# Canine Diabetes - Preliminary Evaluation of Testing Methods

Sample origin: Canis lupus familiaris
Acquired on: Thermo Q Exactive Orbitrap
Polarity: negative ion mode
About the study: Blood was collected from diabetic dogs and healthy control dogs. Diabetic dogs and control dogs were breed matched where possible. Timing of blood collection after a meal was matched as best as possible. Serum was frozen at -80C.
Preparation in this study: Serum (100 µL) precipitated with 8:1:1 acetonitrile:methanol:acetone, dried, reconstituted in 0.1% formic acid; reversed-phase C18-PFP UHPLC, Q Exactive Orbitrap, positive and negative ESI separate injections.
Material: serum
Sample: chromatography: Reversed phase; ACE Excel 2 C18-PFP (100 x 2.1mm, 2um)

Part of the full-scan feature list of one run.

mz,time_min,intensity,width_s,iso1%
295.122,10.28,8.8e4,4,15
528.294,10.28,9.1e4,2,29
319.130,10.30,1.3e5,2,19
164.927,10.31,5.4e5,83,-
242.943,10.31,5.1e5,83,-
93.007,10.32,1.1e5,6,-
271.155,10.32,9.9e4,2,15
170.944,10.32,9.0e4,51,-
180.900,10.33,1.2e5,83,-
178.949,10.33,1.1e5,83,-
142.066,10.34,1.1e5,2,12
437.216,10.34,4.1e5,2,23
405.205,10.34,2.0e5,2,24
129.976,10.34,1.8e5,50,-
225.113,10.34,1.4e5,3,14
169.087,10.34,1.4e5,2,12
383.134,10.34,9.4e4,2,17
325.202,10.34,8.0e4,2,21
499.186,10.34,7.6e4,2,25
259.155,10.35,1.9e5,2,16
93.007,10.35,1.1e5,3,-
210.089,10.35,3.9e5,5,-
215.129,10.35,8.9e4,4,16
211.081,10.35,2.1e5,5,-
88.988,10.36,2.8e5,2,-
277.072,10.37,2.1e5,5,-
264.033,10.38,7.7e4,5,15
357.138,10.38,1.8e5,7,-
232.915,10.38,9.0e4,51,-
88.988,10.39,2.7e5,1,-
449.276,10.39,1.5e5,2,23
93.007,10.41,1.0e5,3,-
211.098,10.42,1.1e5,2,11
225.113,10.42,8.0e4,2,13
367.212,10.42,1.8e5,2,22
215.129,10.44,5.6e5,2,12
223.097,10.44,2.8e5,2,12
248.129,10.45,2.0e5,2,15
227.129,10.45,1.4e5,2,14
415.197,10.46,1.8e5,2,21
